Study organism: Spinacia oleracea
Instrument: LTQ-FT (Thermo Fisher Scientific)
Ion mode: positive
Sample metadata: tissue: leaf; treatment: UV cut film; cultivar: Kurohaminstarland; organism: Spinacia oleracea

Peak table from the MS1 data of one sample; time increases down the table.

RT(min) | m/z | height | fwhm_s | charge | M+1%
0.79 | 405.207 | 1.3e4 | 15 | - | -
0.79 | 309.998 | 1.0e4 | 96 | - | -
2.45 | 405.207 | 1.6e4 | 9 | - | -
2.45 | 405.458 | 1.4e4 | 9 | - | -
2.45 | 308.001 | 1.4e4 | 15 | 1 | 12
2.45 | 304.640 | 1.1e4 | 15 | - | -
2.45 | 1360.767 | 1.0e4 | 9 | 1 | 115
2.45 | 818.416 | 9.5e3 | 9 | 2 | 85
2.45 | 1362.271 | 9.0e3 | 9 | 1 | 23
2.48 | 203.098 | 9.2e3 | 22 | 3 | 29
3.24 | 405.207 | 1.6e4 | 10 | - | -
3.24 | 405.458 | 1.2e4 | 10 | - | -
3.24 | 304.640 | 1.0e4 | 128 | - | -
3.24 | 308.001 | 9.3e3 | 24 | 1 | 11
3.24 | 818.417 | 8.8e3 | 10 | 2 | 59
3.24 | 203.098 | 8.8e3 | 41 | 3 | 31
4.05 | 309.998 | 8.5e3 | 108 | - | -
4.32 | 308.001 | 1.1e4 | 54 | 1 | 13
4.32 | 405.207 | 1.0e4 | 10 | - | -
4.32 | 405.458 | 8.3e3 | 10 | - | -
4.32 | 203.098 | 8.0e3 | 32 | - | -
5.73 | 309.998 | 8.5e3 | 33 | - | -
5.73 | 203.098 | 8.4e3 | 22 | - | -
5.73 | 405.207 | 8.1e3 | 11 | - | -
5.73 | 308.001 | 7.9e3 | 51 | - | -
6.18 | 691.094 | 2.9e4 | 14 | - | -
6.18 | 614.308 | 2.8e4 | 16 | - | -
6.18 | 552.879 | 2.7e4 | 17 | - | -
6.18 | 789.811 | 2.4e4 | 9 | - | -
6.18 | 394.916 | 2.3e4 | 11 | - | -
6.18 | 502.618 | 2.0e4 | 14 | - | -
6.18 | 425.292 | 1.9e4 | 11 | - | -
6.18 | 1105.713 | 1.7e4 | 17 | - | -
6.18 | 460.734 | 1.7e4 | 14 | - | -
6.18 | 368.588 | 1.2e4 | 12 | - | -
6.18 | 345.552 | 8.4e3 | 14 | - | -
6.21 | 502.604 | 8.3e3 | 14 | - | -
6.21 | 460.729 | 7.9e3 | 14 | - | -
6.24 | 343.124 | 1.6e4 | 11 | - | -
6.24 | 552.862 | 1.0e4 | 18 | - | -
6.24 | 204.086 | 8.7e3 | 10 | - | -
6.31 | 789.794 | 9.3e3 | 21 | - | -
6.31 | 446.187 | 8.1e3 | 8 | - | -
6.34 | 490.177 | 2.1e4 | 13 | - | -
6.34 | 691.079 | 1.7e4 | 21 | - | -
6.34 | 614.292 | 1.6e4 | 16 | - | -
6.34 | 552.868 | 1.2e4 | 19 | - | -
6.34 | 394.907 | 1.0e4 | 19 | - | -
6.34 | 425.284 | 9.7e3 | 19 | - | -
6.34 | 921.428 | 9.7e3 | 17 | - | -
6.34 | 460.723 | 9.4e3 | 8 | - | -
6.34 | 502.611 | 9.3e3 | 19 | - | -
6.37 | 376.038 | 2.1e4 | 13 | - | -
6.37 | 723.197 | 1.9e4 | 8 | - | -
6.37 | 361.135 | 1.9e4 | 13 | - | -
6.37 | 487.166 | 1.2e4 | 8 | - | -
6.37 | 543.133 | 9.0e3 | 10 | - | -
6.40 | 219.027 | 1.6e4 | 9 | - | -
6.46 | 519.179 | 2.7e4 | 8 | - | -
6.52 | 352.250 | 2.9e4 | 5 | - | -
6.52 | 223.464 | 2.6e4 | 11 | - | -
6.52 | 325.201 | 2.5e4 | 12 | - | -
6.52 | 345.521 | 2.5e4 | 11 | - | -
6.52 | 307.137 | 2.4e4 | 14 | - | -
6.52 | 117.583 | 2.0e4 | 7 | - | -
6.52 | 325.196 | 1.8e4 | 9 | - | -
6.52 | 223.467 | 1.5e4 | 16 | - | -
6.52 | 352.259 | 9.9e3 | 19 | - | -
6.55 | 327.732 | 2.6e4 | 12 | - | -
6.55 | 327.730 | 2.6e4 | 14 | - | -
6.55 | 390.200 | 2.4e4 | 9 | - | -
6.55 | 394.875 | 2.4e4 | 11 | - | -
6.55 | 353.242 | 2.3e4 | 7 | - | -
6.55 | 273.121 | 2.1e4 | 9 | - | -
6.55 | 614.240 | 2.1e4 | 16 | - | -
6.58 | 368.556 | 2.8e4 | 16 | - | -
6.61 | 614.294 | 3.1e4 | 7 | - | -
6.61 | 685.241 | 3.0e4 | 14 | - | -
6.61 | 552.862 | 2.8e4 | 9 | - | -
6.61 | 325.209 | 1.6e4 | 16 | - | -
6.67 | 495.115 | 1.8e4 | 7 | - | -
6.67 | 493.117 | 1.7e4 | 7 | - | -
6.70 | 255.107 | 2.7e4 | 7 | - | -
6.70 | 425.256 | 1.6e4 | 12 | - | -
6.73 | 789.758 | 2.3e4 | 10 | - | -
6.73 | 379.039 | 8.2e3 | 22 | - | -
6.75 | 360.150 | 2.6e4 | 7 | - | -
6.75 | 343.123 | 2.3e4 | 5 | - | -
6.75 | 921.378 | 1.8e4 | 9 | - | -
6.75 | 235.180 | 1.6e4 | 14 | - | -
6.75 | 157.097 | 1.1e4 | 7 | - | -
6.75 | 383.078 | 8.3e3 | 22 | - | -
6.78 | 1382.062 | 2.6e4 | 16 | - | -
6.78 | 921.398 | 2.5e4 | 29 | - | -
6.78 | 1105.666 | 2.4e4 | 16 | - | -
6.78 | 235.181 | 2.3e4 | 12 | - | -
6.78 | 229.093 | 2.2e4 | 5 | - | -
6.78 | 127.334 | 8.1e3 | 10 | - | -
6.81 | 620.240 | 2.7e4 | 9 | - | -
6.84 | 289.092 | 1.4e4 | 9 | - | -
6.84 | 525.122 | 9.4e3 | 13 | - | -
6.87 | 811.273 | 2.0e4 | 9 | - | -
6.87 | 1117.391 | 1.5e4 | 11 | 2 | 103
6.87 | 363.069 | 1.1e4 | 13 | - | -
6.87 | 342.140 | 9.3e3 | 9 | - | -
6.90 | 235.181 | 2.3e4 | 7 | - | -
6.90 | 162.556 | 1.5e4 | 11 | - | -
6.90 | 1029.363 | 1.1e4 | 13 | - | -
6.90 | 204.087 | 1.1e4 | 13 | - | -
6.94 | 1198.416 | 3.1e4 | 13 | 2 | 100
6.94 | 1369.977 | 2.1e4 | 13 | 2 | 160
6.94 | 361.134 | 1.3e4 | 11 | - | -
6.94 | 829.284 | 1.2e4 | 17 | - | -
6.94 | 1010.351 | 8.2e3 | 13 | - | -
6.94 | 384.150 | 8.1e3 | 15 | - | -
6.97 | 523.188 | 2.9e4 | 21 | 1 | 20
6.97 | 705.186 | 2.0e4 | 19 | 1 | 28
6.97 | 921.415 | 1.9e4 | 17 | - | -
6.97 | 1279.444 | 1.5e4 | 13 | 2 | 87
6.97 | 1288.451 | 1.2e4 | 13 | 1 | 64
6.97 | 1386.502 | 1.2e4 | 15 | - | -
6.97 | 1451.005 | 1.0e4 | 11 | - | -
6.97 | 684.257 | 8.0e3 | 17 | 1 | 38
7.00 | 691.066 | 2.7e4 | 13 | - | -
7.00 | 1108.387 | 1.6e4 | 15 | 2 | 68
7.00 | 1105.685 | 1.5e4 | 17 | - | -
7.03 | 614.291 | 2.9e4 | 10 | - | -
7.03 | 552.857 | 2.7e4 | 21 | - | -
7.03 | 1009.347 | 2.2e4 | 8 | - | -
7.03 | 394.904 | 2.2e4 | 17 | - | -
7.03 | 1351.465 | 2.0e4 | 8 | 1 | 46
7.03 | 425.281 | 1.9e4 | 10 | - | -
7.03 | 502.602 | 1.9e4 | 10 | - | -
7.03 | 460.719 | 1.8e4 | 8 | - | -
7.03 | 368.576 | 1.3e4 | 8 | - | -
7.03 | 1189.913 | 1.0e4 | 11 | - | -
7.06 | 864.321 | 2.9e4 | 16 | 1 | 40
7.06 | 1047.305 | 2.2e4 | 9 | 1 | 47
7.06 | 1227.369 | 2.2e4 | 11 | 1 | 49
7.06 | 614.309 | 1.7e4 | 14 | - | -
7.06 | 552.879 | 1.5e4 | 13 | - | -
7.06 | 1206.438 | 1.3e4 | 11 | 1 | 51
7.06 | 1105.726 | 1.1e4 | 13 | - | -
7.06 | 425.293 | 9.3e3 | 15 | - | -
7.06 | 502.617 | 9.3e3 | 14 | - | -
7.06 | 614.322 | 8.9e3 | 11 | - | -
7.10 | 1044.385 | 2.6e4 | 17 | 1 | 33
7.12 | 263.017 | 2.7e4 | 13 | - | -
7.12 | 394.917 | 1.0e4 | 22 | - | -
7.12 | 981.475 | 1.0e4 | 9 | 2 | 104
7.12 | 783.219 | 9.0e3 | 11 | - | -
7.12 | 242.087 | 9.0e3 | 11 | - | -
7.12 | 692.235 | 8.1e3 | 18 | - | -
7.15 | 666.177 | 1.7e4 | 11 | - | -
7.15 | 493.118 | 1.5e4 | 13 | - | -
7.15 | 789.816 | 1.5e4 | 18 | - | -
7.15 | 495.115 | 1.4e4 | 15 | - | -
7.15 | 921.446 | 1.1e4 | 14 | - | -
7.15 | 1382.147 | 9.9e3 | 20 | - | -
7.18 | 1139.655 | 1.6e4 | 13 | - | -
7.18 | 236.184 | 8.6e3 | 20 | - | -
7.18 | 249.206 | 8.1e3 | 13 | - | -
7.21 | 691.071 | 2.3e4 | 13 | - | -
7.21 | 789.797 | 2.0e4 | 16 | - | -
7.21 | 193.071 | 1.8e4 | 7 | - | -
7.21 | 829.284 | 1.6e4 | 7 | 1 | 70
7.21 | 502.603 | 1.4e4 | 7 | - | -
7.21 | 502.610 | 8.7e3 | 22 | - | -
7.24 | 325.043 | 3.0e4 | 5 | - | -
7.24 | 255.098 | 2.9e4 | 7 | - | -
7.24 | 691.040 | 2.5e4 | 13 | - | -
7.24 | 394.888 | 2.2e4 | 16 | - | -
7.24 | 645.189 | 2.2e4 | 5 | - | -
7.24 | 299.134 | 1.9e4 | 5 | - | -
7.24 | 346.161 | 1.8e4 | 7 | - | -
7.24 | 368.563 | 1.6e4 | 14 | - | -
7.24 | 324.059 | 1.6e4 | 7 | - | -
7.24 | 193.070 | 1.1e4 | 7 | - | -
7.27 | 691.055 | 2.3e4 | 24 | - | -
7.27 | 502.584 | 1.9e4 | 9 | - | -
7.27 | 552.837 | 1.8e4 | 16 | - | -
7.27 | 683.145 | 1.4e4 | 5 | - | -
7.27 | 335.074 | 1.1e4 | 9 | - | -
7.30 | 1105.670 | 1.2e4 | 9 | - | -
7.30 | 394.891 | 1.0e4 | 9 | - | -
7.30 | 368.566 | 8.1e3 | 8 | - | -
7.36 | 789.772 | 1.6e4 | 18 | - | -
7.36 | 921.398 | 1.0e4 | 14 | - | -
7.40 | 1218.775 | 1.2e4 | 13 | 1 | 66
7.43 | 342.140 | 1.5e4 | 11 | - | -
7.43 | 366.285 | 1.4e4 | 13 | - | -
7.43 | 236.184 | 1.0e4 | 16 | - | -
7.43 | 159.113 | 9.0e3 | 9 | - | -
7.46 | 1105.703 | 1.1e4 | 30 | - | -
7.46 | 425.287 | 9.4e3 | 44 | - | -
7.46 | 350.117 | 9.4e3 | 18 | - | -
7.46 | 368.584 | 8.4e3 | 5 | - | -
7.49 | 552.877 | 1.5e4 | 11 | - | -
7.49 | 540.947 | 1.2e4 | 46 | 3 | 50
7.49 | 425.293 | 1.1e4 | 7 | - | -
7.49 | 502.617 | 1.1e4 | 5 | - | -
7.49 | 394.914 | 1.1e4 | 11 | - | -
7.49 | 460.734 | 9.2e3 | 11 | - | -
7.49 | 981.977 | 8.6e3 | 29 | - | -
7.55 | 350.117 | 1.3e4 | 9 | 1 | 28
7.58 | 611.288 | 1.1e4 | 47 | - | -
7.64 | 614.292 | 1.5e4 | 31 | - | -
7.64 | 263.017 | 1.1e4 | 32 | - | -
7.64 | 460.719 | 8.3e3 | 21 | - | -
7.66 | 691.073 | 1.5e4 | 14 | - | -
7.66 | 307.585 | 1.2e4 | 9 | - | -
7.66 | 1382.093 | 9.3e3 | 11 | - | -
7.72 | 249.206 | 8.9e3 | 41 | - | -
7.72 | 308.081 | 8.5e3 | 9 | - | -
7.75 | 478.643 | 8.0e3 | 12 | - | -
7.84 | 691.062 | 1.4e4 | 12 | - | -
7.90 | 691.094 | 1.5e4 | 24 | - | -
7.90 | 394.916 | 8.4e3 | 10 | - | -
7.90 | 921.443 | 8.2e3 | 10 | - | -
7.99 | 1139.655 | 1.7e4 | 128 | 1 | 76
7.99 | 406.146 | 9.8e3 | 7 | - | -
8.01 | 350.117 | 1.4e4 | 29 | - | -
8.01 | 614.280 | 1.3e4 | 36 | - | -
8.01 | 552.849 | 1.2e4 | 15 | - | -
8.01 | 789.781 | 1.2e4 | 8 | - | -
8.01 | 921.406 | 9.3e3 | 10 | - | -
8.01 | 460.711 | 8.4e3 | 29 | - | -
8.04 | 394.892 | 8.5e3 | 18 | - | -
8.04 | 711.128 | 8.3e3 | 17 | - | -
8.07 | 308.583 | 1.1e4 | 10 | - | -
8.07 | 789.823 | 8.9e3 | 13 | - | -
8.07 | 307.078 | 8.9e3 | 12 | 2 | 27
8.07 | 308.001 | 8.7e3 | 10 | - | -
8.10 | 153.542 | 2.3e4 | 7 | - | -
8.10 | 308.085 | 1.3e4 | 15 | - | -
8.10 | 921.455 | 9.4e3 | 18 | - | -
8.10 | 249.206 | 8.3e3 | 26 | - | -
8.12 | 394.905 | 1.2e4 | 27 | - | -
8.12 | 419.110 | 1.1e4 | 18 | - | -
8.15 | 153.542 | 2.2e4 | 7 | - | -
8.15 | 614.288 | 1.8e4 | 16 | - | -
8.15 | 552.863 | 1.6e4 | 7 | - | -
8.15 | 789.793 | 1.5e4 | 20 | - | -
8.15 | 540.947 | 1.2e4 | 15 | 3 | 77
8.15 | 395.100 | 1.1e4 | 17 | - | -
8.15 | 921.424 | 1.1e4 | 20 | - | -
8.15 | 1382.104 | 1.1e4 | 24 | - | -
8.15 | 1105.702 | 1.1e4 | 21 | - | -
8.15 | 425.281 | 1.0e4 | 7 | - | -
8.15 | 460.721 | 9.4e3 | 7 | - | -
8.15 | 102.362 | 8.1e3 | 12 | - | -
8.18 | 691.078 | 1.7e4 | 21 | - | -
8.18 | 614.298 | 1.7e4 | 7 | - | -
8.18 | 789.804 | 1.3e4 | 20 | - | -
8.18 | 394.909 | 9.6e3 | 35 | - | -
8.18 | 307.079 | 9.3e3 | 7 | - | -
8.18 | 502.610 | 9.2e3 | 27 | - | -
8.18 | 460.724 | 7.9e3 | 29 | - | -
8.21 | 377.042 | 1.6e4 | 357 | - | -
8.21 | 552.857 | 1.5e4 | 22 | - | -
8.21 | 394.902 | 1.1e4 | 27 | - | -
8.21 | 502.596 | 1.0e4 | 20 | - | -
8.21 | 551.352 | 8.9e3 | 7 | - | -
8.26 | 811.919 | 1.9e4 | 97 | - | -
8.39 | 350.117 | 1.3e4 | 36 | - | -
8.43 | 540.613 | 2.3e4 | 33 | 3 | 76
8.43 | 425.280 | 8.0e3 | 12 | - | -
8.59 | 691.056 | 1.1e4 | 22 | - | -
8.59 | 614.280 | 1.0e4 | 10 | - | -
8.66 | 614.263 | 1.1e4 | 22 | - | -
8.66 | 691.044 | 1.1e4 | 16 | - | -
8.66 | 789.760 | 8.0e3 | 24 | - | -
8.72 | 810.387 | 8.4e3 | 139 | - | -
8.86 | 249.206 | 8.3e3 | 30 | - | -
8.96 | 691.070 | 9.4e3 | 8 | - | -
9.02 | 614.301 | 9.6e3 | 12 | - | -
9.02 | 552.871 | 8.3e3 | 16 | - | -
9.09 | 614.289 | 9.5e3 | 32 | - | -
9.09 | 552.862 | 8.2e3 | 26 | - | -
9.16 | 150.058 | 1.0e4 | 8 | - | -
9.22 | 308.091 | 2.7e4 | 10 | - | -
9.22 | 552.846 | 9.2e3 | 20 | - | -
9.26 | 307.083 | 9.2e3 | 20 | - | -
9.29 | 691.050 | 1.1e4 | 29 | - | -
9.29 | 789.771 | 8.9e3 | 12 | - | -
9.42 | 691.035 | 1.1e4 | 8 | - | -
9.42 | 552.832 | 8.6e3 | 10 | - | -
9.45 | 350.117 | 1.3e4 | 64 | 1 | 19
9.58 | 230.990 | 2.0e4 | 8 | 1 | 13
9.65 | 210.061 | 2.2e4 | 11 | - | -
9.65 | 437.973 | 1.3e4 | 35 | - | -
9.65 | 210.060 | 1.3e4 | 8 | - | -
9.65 | 614.283 | 9.7e3 | 15 | - | -
9.68 | 691.060 | 1.2e4 | 20 | - | -
9.68 | 789.780 | 9.2e3 | 22 | - | -
9.71 | 402.088 | 2.2e4 | 26 | 1 | 14
9.74 | 210.061 | 2.4e4 | 18 | 1 | 8
9.74 | 385.062 | 1.9e4 | 22 | 1 | 15
9.74 | 542.145 | 1.4e4 | 37 | - | -
9.74 | 769.116 | 1.3e4 | 15 | 1 | 38
9.74 | 438.981 | 1.3e4 | 31 | - | -
9.74 | 234.061 | 9.2e3 | 17 | - | -
9.77 | 691.034 | 1.1e4 | 16 | - | -
9.77 | 409.020 | 1.0e4 | 35 | - | -
9.77 | 614.256 | 9.8e3 | 7 | - | -
9.77 | 631.009 | 9.5e3 | 26 | 1 | 30
9.77 | 193.034 | 8.8e3 | 26 | - | -
9.80 | 801.309 | 1.0e4 | 35 | 1 | 46
9.80 | 193.034 | 9.8e3 | 24 | - | -
9.80 | 786.144 | 9.1e3 | 22 | 1 | 31
9.83 | 614.277 | 1.2e4 | 36 | - | -
9.83 | 552.852 | 9.5e3 | 22 | - | -
9.83 | 394.898 | 8.2e3 | 13 | - | -
9.86 | 906.431 | 2.0e4 | 49 | - | -
9.92 | 230.990 | 2.6e4 | 9 | - | -
9.92 | 691.069 | 8.2e3 | 13 | - | -
9.95 | 552.834 | 9.6e3 | 24 | - | -
9.95 | 789.751 | 9.2e3 | 18 | - | -
9.98 | 906.932 | 2.0e4 | 57 | - | -
10.01 | 907.433 | 1.1e4 | 45 | - | -
10.04 | 691.023 | 8.1e3 | 12 | - | -
10.14 | 350.117 | 1.1e4 | 25 | - | -
10.14 | 691.072 | 1.1e4 | 10 | - | -
10.14 | 614.293 | 1.1e4 | 8 | - | -
10.14 | 552.864 | 8.9e3 | 12 | - | -
10.21 | 691.059 | 9.3e3 | 18 | - | -
10.21 | 551.353 | 8.6e3 | 93 | - | -
10.24 | 614.282 | 8.7e3 | 10 | - | -
10.24 | 552.856 | 8.1e3 | 18 | - | -
10.41 | 691.035 | 1.0e4 | 10 | - | -
10.41 | 614.253 | 9.7e3 | 20 | - | -
10.41 | 552.829 | 8.4e3 | 16 | - | -
10.50 | 691.045 | 1.6e4 | 27 | - | -
10.50 | 342.086 | 1.3e4 | 5 | - | -
10.50 | 394.888 | 1.1e4 | 23 | - | -
10.50 | 921.384 | 9.3e3 | 49 | - | -
10.50 | 460.700 | 8.8e3 | 27 | - | -
10.53 | 691.078 | 9.9e3 | 12 | - | -
10.53 | 552.864 | 8.4e3 | 11 | - | -
10.60 | 425.262 | 9.1e3 | 21 | - | -
10.63 | 614.263 | 1.4e4 | 55 | - | -
10.63 | 500.119 | 1.2e4 | 12 | - | -
10.63 | 502.582 | 9.8e3 | 25 | - | -
10.63 | 552.838 | 9.8e3 | 16 | - | -
10.86 | 552.846 | 8.5e3 | 22 | - | -
10.93 | 540.948 | 1.2e4 | 36 | - | -
10.93 | 614.284 | 9.6e3 | 10 | - | -
10.93 | 789.783 | 8.5e3 | 14 | - | -
10.96 | 1139.655 | 9.1e3 | 75 | - | -
10.96 | 552.856 | 8.4e3 | 14 | - | -
11.00 | 350.117 | 1.3e4 | 65 | - | -
11.03 | 691.056 | 9.2e3 | 22 | - | -
11.16 | 552.858 | 9.1e3 | 6 | - | -
11.19 | 691.066 | 9.8e3 | 12 | - | -
11.23 | 614.280 | 9.9e3 | 12 | - | -
11.29 | 308.091 | 1.5e4 | 6 | - | -
11.33 | 551.353 | 1.1e4 | 59 | - | -
11.46 | 322.077 | 9.2e3 | 8 | 1 | 20
11.49 | 210.061 | 2.1e4 | 21 | - | -
11.49 | 210.060 | 1.2e4 | 15 | - | -
11.52 | 423.018 | 2.6e4 | 17 | 1 | 16
11.52 | 402.088 | 2.5e4 | 15 | 1 | 18
11.52 | 230.990 | 2.2e4 | 21 | - | -
11.52 | 691.074 | 1.1e4 | 25 | - | -
11.52 | 438.981 | 1.1e4 | 21 | - | -
11.52 | 614.289 | 1.1e4 | 27 | - | -
11.55 | 210.061 | 2.6e4 | 11 | - | -
11.55 | 385.062 | 2.3e4 | 13 | 1 | 18
11.55 | 769.117 | 1.7e4 | 11 | 1 | 30
11.55 | 542.145 | 1.5e4 | 21 | 1 | 26
11.55 | 786.143 | 1.2e4 | 11 | 1 | 27
11.55 | 234.061 | 1.2e4 | 13 | - | -
11.55 | 789.791 | 9.5e3 | 33 | - | -
11.55 | 409.020 | 8.9e3 | 13 | 1 | 23
11.58 | 437.973 | 1.2e4 | 21 | - | -
11.58 | 801.309 | 1.1e4 | 21 | 1 | 51
11.58 | 193.034 | 9.6e3 | 17 | - | -
11.61 | 691.086 | 1.1e4 | 36 | - | -
11.61 | 907.433 | 9.8e3 | 29 | - | -
11.61 | 789.812 | 8.3e3 | 32 | - | -
11.64 | 906.932 | 1.8e4 | 32 | - | -
11.64 | 409.020 | 9.6e3 | 7 | 1 | 21
11.64 | 691.113 | 9.5e3 | 6 | - | -
11.67 | 332.562 | 9.5e3 | 11 | 2 | 46
11.70 | 664.118 | 1.9e4 | 18 | 1 | 19
11.74 | 552.865 | 9.3e3 | 12 | - | -
11.74 | 394.907 | 8.1e3 | 33 | - | -
11.77 | 350.117 | 1.1e4 | 18 | 1 | 25
11.77 | 691.075 | 1.0e4 | 14 | - | -
11.80 | 614.296 | 1.1e4 | 31 | - | -
11.84 | 551.353 | 9.2e3 | 36 | - | -
11.94 | 691.064 | 1.4e4 | 16 | - | -
11.94 | 614.282 | 1.3e4 | 25 | - | -
11.94 | 789.784 | 1.0e4 | 16 | - | -
11.94 | 425.273 | 8.4e3 | 15 | - | -
11.97 | 406.146 | 1.2e4 | 6 | - | -
11.97 | 906.934 | 9.5e3 | 9 | - | -
12.00 | 552.846 | 8.5e3 | 14 | - | -
12.06 | 350.117 | 1.4e4 | 17 | - | -
12.10 | 348.071 | 1.2e4 | 7 | - | -
